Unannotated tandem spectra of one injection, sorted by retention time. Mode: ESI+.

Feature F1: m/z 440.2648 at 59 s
180.978 100
423.244 46
198.994 41
423.336 40
422.335 29
71.086 19
405.307 14
339.210 13
311.109 12
57.073 12
241.163 11
404.340 11
311.123 10
185.103 10
59.062 5
149.028 4
59.051 4
113.132 4
99.008 3

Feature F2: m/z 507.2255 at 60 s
451.162 100
195.038 67
428.903 43
395.100 24
490.363 16
331.129 15
335.262 13
448.210 10
339.252 9
275.061 8
447.158 5
433.156 5
377.094 5

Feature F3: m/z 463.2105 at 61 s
463.211 100
59.062 23
342.007 7
445.326 5
380.972 1
257.034 1
340.796 1

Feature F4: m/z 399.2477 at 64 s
399.245 100
299.161 24
338.965 21
256.971 19
199.073 15
339.218 14
381.326 11
338.978 11
356.988 9
274.978 8
296.287 8
343.118 7
321.204 5
59.063 3
101.093 3
143.011 2

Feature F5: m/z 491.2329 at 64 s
491.233 100
473.359 54
432.219 48
59.063 45
435.239 16
431.176 16
431.206 12
405.274 11
104.112 10
146.981 9
387.259 7
286.246 6
432.248 4
195.037 3

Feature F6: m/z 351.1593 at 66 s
277.087 100
193.064 57
351.156 23
259.075 15
333.279 9
221.079 8
165.067 8
221.095 8
232.982 7
233.056 6
319.235 6
291.033 4
277.137 4
133.026 4
215.089 3
203.087 3
202.082 3
181.151 3
334.142 3
233.069 2
221.055 2

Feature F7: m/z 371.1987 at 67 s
59.063 100
268.265 73
195.036 46
315.130 20
315.142 18
232.983 17
310.995 11
116.970 10
275.276 10
148.893 10
262.093 10
329.024 9
251.009 8
118.987 7
175.013 6
252.958 6
57.075 4
116.965 3
329.003 2
298.187 2

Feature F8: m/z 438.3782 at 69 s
239.150 100
438.373 94
421.358 51
133.085 25
89.061 18
378.132 16
274.973 9
262.047 7
177.110 7
367.298 7
195.114 5
125.097 4
421.320 4
421.331 4
403.325 4
149.016 3
403.306 3

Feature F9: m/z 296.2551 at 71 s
149.023 100
296.255 18
279.160 13
205.085 11
121.029 5
57.072 4
223.095 2

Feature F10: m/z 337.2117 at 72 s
59.062 100
337.212 31
279.099 27
203.088 4
233.097 3
216.950 2
277.026 2

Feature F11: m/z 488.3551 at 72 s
488.361 100
471.335 64
359.212 12
277.199 9
471.360 9
233.191 7
428.031 6
121.062 6
195.034 5
277.214 3
165.092 2
89.061 1

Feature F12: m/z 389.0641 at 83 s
195.035 100
116.967 22
371.054 21
389.063 5
152.989 4
134.977 4
329.009 3
297.075 3
207.030 3
223.063 2

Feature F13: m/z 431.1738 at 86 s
431.175 100
237.082 24
195.036 16
375.117 8
223.052 6
279.114 3
147.118 3
319.045 3
243.021 3
116.969 2
271.210 2
335.170 2
243.011 2
57.072 1
59.063 1
149.033 1
83.051 1
161.033 1
141.070 1
205.050 1
215.141 1
134.981 1
413.312 1
241.066 1
335.189 1
159.078 1
243.172 1
205.036 1

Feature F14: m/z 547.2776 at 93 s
547.279 100
184.073 46
530.377 31
59.062 18
185.076 12
529.352 11
404.235 5
292.236 4
427.012 4
291.233 3
383.141 3
403.234 3
133.085 3
104.107 3
487.030 2
89.061 2
247.208 2
125.000 2
177.110 2
217.019 2
248.209 2
445.014 2
119.087 1
86.096 1
336.264 1
165.091 1
209.119 1
425.164 1

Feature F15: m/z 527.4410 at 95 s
527.438 100
59.063 21
327.202 7
328.207 7
510.409 5
386.279 4
89.061 3
509.288 2
104.106 2
510.328 2
491.307 2
177.110 1
133.083 1
134.091 1
492.384 1
475.209 1
467.124 1
217.022 1
184.070 1
467.156 1
184.082 1

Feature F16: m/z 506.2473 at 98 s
489.225 100
105.071 24
506.250 16
249.108 12
369.167 8
365.283 7
184.077 7
119.048 5
365.261 4
401.983 4
265.114 3
195.038 3
383.969 3
383.149 3
488.312 2
369.186 2

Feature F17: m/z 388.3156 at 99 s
59.062 100
371.326 23
129.052 23
371.230 19
147.066 15
269.249 8
259.199 7
89.060 7
255.227 6
328.088 5
330.269 5
268.156 4
371.255 4
133.082 4
111.046 3
133.091 3
195.038 3

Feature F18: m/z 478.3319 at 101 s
478.329 100
461.191 16
419.254 11
436.167 7
337.272 5
229.001 5
163.016 4
283.273 3
165.041 2
321.029 2
86.102 2
460.290 2
433.151 2
337.296 1
183.038 1
405.121 1
125.003 1
460.268 1
435.247 1
377.095 1
223.060 1
71.086 1
380.114 1

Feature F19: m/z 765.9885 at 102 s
518.319 100
459.246 21
765.980 16
104.108 4
518.363 3
459.270 3
519.327 2

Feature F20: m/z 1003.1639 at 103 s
1003.153 100
991.664 19
992.676 18
496.344 8
518.316 5
991.710 4
755.483 3
497.334 3
496.323 3
534.293 2
478.338 2
510.344 2
104.106 1
459.247 1
184.076 1
518.337 1
519.335 1
993.695 1
910.520 1
497.357 1
993.666 1
991.739 1
910.547 1

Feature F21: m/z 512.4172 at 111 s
512.414 100
495.394 62
477.395 21
184.073 20
327.202 19
459.382 12
185.076 8
441.377 7
133.085 7
186.078 5
89.060 5
301.273 4
257.246 3
494.353 3
177.113 3
417.371 2
431.385 2
283.173 1
124.999 1

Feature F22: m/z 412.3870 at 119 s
412.390 100
59.062 78
218.022 22
217.015 22
232.984 20
293.002 19
100.112 9
377.296 5
352.044 3
395.219 2
218.171 2
359.283 2
321.188 2
319.209 2
195.037 2

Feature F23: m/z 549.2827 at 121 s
549.284 100
59.062 13
435.170 3
184.073 2
531.357 1
195.034 1
229.001 1
104.109 1
490.241 1
547.495 1
493.216 1

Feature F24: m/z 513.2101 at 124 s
457.151 100
513.212 41
184.073 14
186.078 10
495.349 10
185.075 9
104.108 5
393.186 3
494.359 3
461.947 3
250.986 2
187.082 2
390.970 2
496.407 2
105.111 2

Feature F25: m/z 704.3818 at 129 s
510.355 100
704.387 12
184.073 10
492.340 8

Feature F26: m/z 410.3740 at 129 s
410.376 100
59.063 57
149.024 21
393.223 7
393.313 3
115.077 2
167.033 1
352.321 1
261.155 1
71.084 1

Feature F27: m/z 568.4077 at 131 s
510.354 100
184.073 40
568.400 10
492.340 9
374.301 5
104.107 3
508.732 2

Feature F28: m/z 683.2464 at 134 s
195.035 100
683.245 82
116.968 10

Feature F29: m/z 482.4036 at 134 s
482.408 100
283.174 91
283.048 33
465.374 27
104.108 18
133.084 16
89.061 16
184.071 16
124.998 15
281.055 14
209.028 13
177.115 12
195.128 11
465.390 11
223.070 11
299.075 8
224.065 8
357.060 7
207.030 7
225.050 6
299.090 5
341.311 3
149.046 3
266.996 3
86.103 3
357.071 2
167.054 2

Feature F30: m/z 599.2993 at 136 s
599.304 100
111.092 78
581.479 16
405.202 13
581.456 13
539.246 12
539.172 10
343.194 10
539.217 8
217.013 8
232.984 7
343.140 6
184.076 6
301.224 6
219.175 5
411.052 4
59.062 3
581.382 3
538.159 2
343.158 2
59.075 2

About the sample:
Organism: Homo sapiens
Study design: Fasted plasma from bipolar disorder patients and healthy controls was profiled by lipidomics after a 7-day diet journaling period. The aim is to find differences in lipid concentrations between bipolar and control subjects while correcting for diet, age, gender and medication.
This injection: method: positive mode QTOF; clinical group: bipolar disorder (type I); material: fasted plasma
Data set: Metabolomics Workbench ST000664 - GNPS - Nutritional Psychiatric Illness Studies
